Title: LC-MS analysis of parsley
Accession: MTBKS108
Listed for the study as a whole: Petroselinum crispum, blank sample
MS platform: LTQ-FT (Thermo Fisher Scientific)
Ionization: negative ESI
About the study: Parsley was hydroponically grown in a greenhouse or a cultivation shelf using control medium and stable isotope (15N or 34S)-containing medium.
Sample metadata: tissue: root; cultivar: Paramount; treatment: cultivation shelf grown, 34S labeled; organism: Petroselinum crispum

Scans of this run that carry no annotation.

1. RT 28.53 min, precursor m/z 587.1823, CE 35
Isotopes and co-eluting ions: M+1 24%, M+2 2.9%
483.2615:7.9
501.3023:6.3
543.1650:100.0

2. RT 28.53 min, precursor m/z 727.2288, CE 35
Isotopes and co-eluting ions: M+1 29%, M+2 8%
301.0821:2.0
433.2632:100.0
667.2670:4.7
709.3727:2.3

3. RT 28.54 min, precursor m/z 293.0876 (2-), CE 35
156.0267:36.4
213.1396:15.9
233.1984:35.8
246.9496:41.7
249.1067:100.0
251.0187:21.9
252.6280:37.3
256.9489:53.8
260.9533:32.7
275.0872:82.4

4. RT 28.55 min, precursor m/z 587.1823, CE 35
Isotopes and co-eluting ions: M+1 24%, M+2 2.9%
483.3231:5.1
484.2427:4.3
501.3186:3.3
502.3024:2.8
543.2302:97.4
544.3027:100.0
569.4223:2.3

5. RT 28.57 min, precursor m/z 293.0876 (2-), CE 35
128.0830:23.8
173.9995:24.0
203.1372:21.9
205.0810:18.7
222.2063:16.8
247.0649:27.7
249.1895:45.4
252.0699:82.2
263.1662:36.1
275.2740:100.0

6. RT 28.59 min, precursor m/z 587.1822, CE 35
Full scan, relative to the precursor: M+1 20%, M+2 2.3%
248.9706:3.5
250.1534:2.1
484.1036:7.1
501.3788:2.8
502.2490:4.9
503.8393:2.1
543.0685:33.3
544.1591:100.0

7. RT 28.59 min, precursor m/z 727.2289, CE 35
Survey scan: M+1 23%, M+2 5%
301.1961:2.9
433.1786:100.0
434.2894:12.5
667.1490:4.2
709.2679:5.5

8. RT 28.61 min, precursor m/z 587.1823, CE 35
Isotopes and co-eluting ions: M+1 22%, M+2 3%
248.9635:6.0
249.9276:6.4
292.8831:5.5
293.9750:2.3
368.2747:2.7
484.3573:6.7
502.3460:6.3
542.5635:7.8
543.2153:47.6
544.2664:100.0

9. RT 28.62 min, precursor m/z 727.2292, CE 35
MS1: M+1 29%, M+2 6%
433.1946:100.0
434.2459:15.5
709.3412:4.0

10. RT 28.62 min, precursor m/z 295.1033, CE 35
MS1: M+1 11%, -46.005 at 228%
123.0065:22.6
138.9483:15.9
164.8030:17.5
201.1406:19.4
249.1274:67.5
251.0526:100.0
259.2434:30.4
276.0699:14.1
277.1714:25.5
279.9228:15.9

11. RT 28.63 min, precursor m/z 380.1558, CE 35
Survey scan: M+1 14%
146.0751:53.1
200.1557:2.5
218.1441:2.8
263.1255:4.4
290.2635:17.3
308.1773:71.1
362.2135:100.0

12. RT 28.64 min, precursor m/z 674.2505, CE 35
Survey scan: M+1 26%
380.2891:100.0
507.7210:14.4
508.4730:13.2
509.3489:66.2
558.5869:14.5
628.0359:19.0
630.2922:49.0
638.1376:56.6
655.3197:34.0
656.3589:54.9

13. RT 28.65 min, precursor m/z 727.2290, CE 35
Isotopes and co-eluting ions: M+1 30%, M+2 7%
248.9550:2.3
433.2203:100.0
434.2653:10.9
667.3168:3.6
709.2968:4.4

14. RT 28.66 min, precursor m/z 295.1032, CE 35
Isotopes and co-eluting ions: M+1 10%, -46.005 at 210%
100.9276:20.0
127.0721:16.8
173.0659:22.8
184.1181:14.0
221.1519:29.6
225.0750:12.4
249.0261:100.0
251.1541:62.4
276.3270:46.4
277.1944:44.8

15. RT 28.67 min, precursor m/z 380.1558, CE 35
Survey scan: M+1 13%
146.0149:51.3
200.1057:5.2
218.1164:4.2
263.1657:2.4
290.1717:14.2
308.2618:71.2
362.2904:100.0

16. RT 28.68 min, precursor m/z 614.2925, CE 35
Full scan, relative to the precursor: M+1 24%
381.3008:55.6
419.3912:60.9
451.9206:84.4
478.0229:100.0
485.1040:92.4
510.4459:40.6
568.5660:87.8
570.5709:67.1
578.9828:86.4
595.4402:50.5

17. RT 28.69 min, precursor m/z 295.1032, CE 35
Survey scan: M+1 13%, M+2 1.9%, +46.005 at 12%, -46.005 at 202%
134.9337:19.7
156.1773:13.4
170.1027:14.9
173.0363:15.1
220.8218:30.1
249.1813:16.2
251.1861:100.0
267.2375:16.9
276.1136:26.6
277.1180:24.6

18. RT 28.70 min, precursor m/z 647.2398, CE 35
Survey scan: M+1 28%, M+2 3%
248.9722:32.6
261.0368:8.3
292.7546:33.8
353.2067:100.0
482.1786:34.2
517.9728:17.0
548.0047:32.2
601.2662:7.6
603.2371:7.6
628.8579:17.9

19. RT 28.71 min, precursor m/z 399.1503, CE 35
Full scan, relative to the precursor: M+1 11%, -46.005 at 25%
353.2560:100.0

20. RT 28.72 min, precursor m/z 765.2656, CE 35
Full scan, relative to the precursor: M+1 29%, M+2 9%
471.2468:100.0
542.1270:14.0
609.3074:14.9
678.4563:11.3
687.1912:21.3
720.5508:41.7
721.3900:32.6
724.2781:13.0
728.5197:12.5
747.4920:27.7

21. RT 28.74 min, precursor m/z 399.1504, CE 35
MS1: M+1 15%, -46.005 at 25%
353.2381:100.0

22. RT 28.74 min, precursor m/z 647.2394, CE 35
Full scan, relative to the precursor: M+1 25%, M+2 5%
249.0287:40.6
292.9409:42.8
353.2737:100.0
396.2951:23.7
482.1711:67.7
509.4093:36.5
561.2422:23.3
603.1679:31.9
629.3490:42.7
630.0677:19.0

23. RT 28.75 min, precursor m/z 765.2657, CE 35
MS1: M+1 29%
445.2418:53.1
471.2176:30.2
513.2112:35.6
573.3191:36.0
661.3835:100.0
678.3300:91.9
691.3337:50.4
720.7063:47.5
721.3980:37.8
726.3216:35.6

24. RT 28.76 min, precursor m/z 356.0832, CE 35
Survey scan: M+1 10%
223.1722:17.1
248.2082:12.1
248.9759:77.2
292.7857:100.0
309.8546:14.2
311.1666:5.9
312.0961:9.5
320.1133:12.5
337.3210:4.2
338.1744:10.1

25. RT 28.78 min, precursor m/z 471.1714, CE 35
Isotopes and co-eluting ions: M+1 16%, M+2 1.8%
160.9533:20.3
174.9540:31.2
295.2166:43.6
342.1893:25.1
353.3028:22.3
411.2180:55.2
425.2163:16.7
427.1832:100.0
433.2655:19.6
453.2783:76.5

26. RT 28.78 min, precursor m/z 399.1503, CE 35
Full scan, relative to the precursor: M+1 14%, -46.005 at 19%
353.2252:100.0

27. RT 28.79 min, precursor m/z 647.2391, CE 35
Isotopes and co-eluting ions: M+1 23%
221.1913:9.1
248.9322:32.7
292.7335:38.5
353.3002:100.0
482.1185:49.7
557.2601:6.8
560.9694:9.0
585.0219:4.6
627.4673:9.9
629.2201:6.8

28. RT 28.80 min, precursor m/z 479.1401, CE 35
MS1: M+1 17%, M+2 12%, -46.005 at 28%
271.1835:6.7
314.0626:7.1
316.9296:7.6
388.0374:6.5
393.2301:8.9
397.1739:22.2
413.1761:6.9
433.2158:100.0
435.2899:22.3
461.0694:15.7

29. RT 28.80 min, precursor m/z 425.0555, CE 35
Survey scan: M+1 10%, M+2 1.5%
181.1346:5.3
201.0047:85.7
202.0795:12.6
217.0103:27.4
217.9786:4.0
244.9325:17.3
246.0130:2.7
263.0143:100.0
264.0028:14.4
343.1937:6.3

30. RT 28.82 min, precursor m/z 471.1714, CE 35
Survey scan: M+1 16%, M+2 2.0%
174.9695:25.1
295.1649:24.7
342.1630:28.0
353.2967:41.7
411.1165:46.5
425.0169:26.6
427.3152:74.5
433.1747:20.9
435.2677:16.4
453.2602:100.0
